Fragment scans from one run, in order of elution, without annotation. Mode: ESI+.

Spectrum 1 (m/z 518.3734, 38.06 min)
361.192	650
417.254	999
473.316	498

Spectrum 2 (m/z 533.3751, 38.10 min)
417.346	69
459.440	107
473.413	999
474.283	732
475.505	264
477.293	103
497.536	96
515.461	868
516.506	190
524.810	71

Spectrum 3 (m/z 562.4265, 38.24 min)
310.259	66
329.129	107
387.446	57
406.999	100
467.107	588
473.448	116
474.489	90
475.426	153
476.391	53
498.995	87
502.499	127
504.564	101
506.220	107
507.389	66
516.537	103
517.384	65
520.768	59
526.536	78
527.469	54
543.593	156
544.498	999
545.496	411

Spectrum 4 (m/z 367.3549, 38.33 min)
95.085	192
97.101	263
99.080	78
109.101	358
111.116	221
121.101	120
123.116	329
125.096	129
125.132	131
135.116	110
137.132	172
139.112	87
149.132	219
151.148	165
163.148	88
165.163	78
191.179	87
322.308	113
331.335	126
349.217	98
349.345	263
367.353	999

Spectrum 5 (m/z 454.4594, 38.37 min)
300.309	43
394.356	54
409.464	65
419.448	54
436.478	276
437.383	999

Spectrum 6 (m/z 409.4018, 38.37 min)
95.085	304
97.101	423
99.080	96
109.101	593
111.116	450
121.101	84
123.116	679
125.132	221
127.111	106
135.116	84
137.132	380
141.127	99
149.132	156
151.148	525
163.148	110
165.163	260
177.162	118
179.179	120
191.179	173
373.378	89
391.390	375
409.408	999

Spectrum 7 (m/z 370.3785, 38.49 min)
296.315	50
314.211	323
315.209	46
342.315	162
352.404	999
353.428	127

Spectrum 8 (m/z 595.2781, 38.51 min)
239.204	266
322.086	222
539.414	224
576.727	73
578.134	999

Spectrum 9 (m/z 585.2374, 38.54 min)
211.186	204
340.036	105
529.299	47
566.808	51
568.174	999

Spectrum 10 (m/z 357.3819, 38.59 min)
135.153	62
231.197	143
232.251	124
241.229	76
245.282	83
283.227	237
285.309	124
302.273	97
312.364	642
315.365	55
339.386	999

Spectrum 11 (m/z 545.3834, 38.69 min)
432.316	61
433.319	96
471.364	61
482.566	54
485.510	43
488.390	265
489.314	999
489.991	53
499.428	175
500.465	756
527.433	678
528.417	102

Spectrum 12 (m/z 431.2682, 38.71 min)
149.023	57
319.145	117
375.206	999

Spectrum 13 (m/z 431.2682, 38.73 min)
125.115	84
289.121	42
307.200	48
375.209	999
413.301	105

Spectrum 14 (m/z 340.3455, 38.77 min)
304.356	86
305.361	462
322.383	147
323.344	999

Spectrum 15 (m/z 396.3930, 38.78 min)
109.103	57
130.160	112
151.199	40
209.187	42
270.149	45
282.280	75
284.332	175
298.353	56
323.374	337
337.336	70
340.352	73
350.334	179
351.403	59
352.430	40
354.324	210
355.428	44
360.419	76
364.449	48
368.449	232
378.368	999
379.355	216

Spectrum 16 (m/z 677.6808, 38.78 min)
184.073	999
185.076	189
395.269	259

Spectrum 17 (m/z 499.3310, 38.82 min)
387.207	241
443.270	999
499.331	103

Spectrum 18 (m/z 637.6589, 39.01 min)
117.010	76
135.079	77
137.036	63
163.075	127
171.105	63
179.107	93
310.168	69
393.088	116
401.189	168
402.191	401
403.193	319
430.214	64
450.720	72
457.244	88
458.252	407
459.255	569
463.336	62
524.261	73
525.188	376
563.321	97
581.242	999
593.683	61

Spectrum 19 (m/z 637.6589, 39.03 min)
326.387	884
458.337	53
459.374	82
515.379	44
525.263	47
563.359	62
577.354	40
580.526	88
581.368	999
582.412	173
619.510	114
629.158	109

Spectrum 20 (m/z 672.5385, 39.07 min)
475.477	380
476.516	55
501.454	58
560.460	999
561.462	51
612.594	183

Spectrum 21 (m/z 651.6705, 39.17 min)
483.191	139
539.253	999
595.316	374

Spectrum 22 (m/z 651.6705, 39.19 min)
326.311	999
539.237	55
595.310	506
596.286	145

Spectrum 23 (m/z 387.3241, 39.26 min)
173.035	87
201.130	999
219.224	94
243.194	44
331.163	59
369.332	79
370.341	105

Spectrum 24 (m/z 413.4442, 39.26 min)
109.102	59
133.975	41
171.004	102
175.112	43
189.015	156
217.122	65
245.153	122
245.191	45
257.052	41
287.198	61
301.140	999
302.143	92
324.336	77
353.364	50
355.266	48
367.386	44
392.794	51
394.432	53
395.341	48
395.428	98

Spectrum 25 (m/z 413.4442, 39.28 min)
203.136	49
213.221	55
217.209	56
227.001	73
245.145	172
273.295	55
287.281	131
291.328	45
301.219	239
302.217	46
324.388	49
325.288	60
339.343	61
343.302	53
355.365	47
357.353	319
367.455	56
368.386	104
369.323	50
377.251	63
395.398	999
396.386	365

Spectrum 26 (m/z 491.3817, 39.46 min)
123.134	52
165.177	45
347.156	45
403.486	49
431.487	97
433.497	131
434.465	44
435.314	116
447.465	41
455.503	115
473.450	999
474.360	85

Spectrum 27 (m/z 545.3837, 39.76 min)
415.398	50
471.436	58
485.270	54
487.431	92
488.671	163
489.484	361
499.427	135
500.333	999
503.521	48
509.680	47
527.622	533
528.542	56
545.389	666

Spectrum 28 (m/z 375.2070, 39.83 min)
109.118	45
123.142	42
165.102	44
189.111	43
263.169	41
293.218	53
319.122	999
320.178	147
357.343	215
358.267	48

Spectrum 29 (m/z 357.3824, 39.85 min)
108.057	117
154.921	144
171.112	999
179.112	147
203.138	332
232.168	420
261.756	171
266.977	140
301.326	210
308.259	125
314.869	114
327.342	326
339.343	842

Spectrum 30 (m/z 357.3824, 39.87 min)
171.223	209
189.185	90
199.194	62
203.131	177
217.248	109
232.256	80
259.230	48
265.259	68
273.282	102
282.308	67
283.306	139
288.137	58
301.377	325
302.236	53
312.385	999
326.889	54
339.390	822
340.260	171
341.265	48

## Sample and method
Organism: Homo sapiens
Mass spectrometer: LTQ Orbitrap Velos
Preparation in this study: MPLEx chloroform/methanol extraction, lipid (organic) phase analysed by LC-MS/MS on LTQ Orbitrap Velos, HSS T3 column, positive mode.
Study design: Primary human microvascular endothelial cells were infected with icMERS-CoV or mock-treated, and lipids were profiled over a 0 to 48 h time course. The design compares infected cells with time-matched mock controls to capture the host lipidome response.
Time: 12 h
Treatment: icMERS-CoV infection
Method: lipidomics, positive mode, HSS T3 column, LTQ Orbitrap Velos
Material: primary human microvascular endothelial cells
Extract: MPLEx chloroform phase (lipids)
Data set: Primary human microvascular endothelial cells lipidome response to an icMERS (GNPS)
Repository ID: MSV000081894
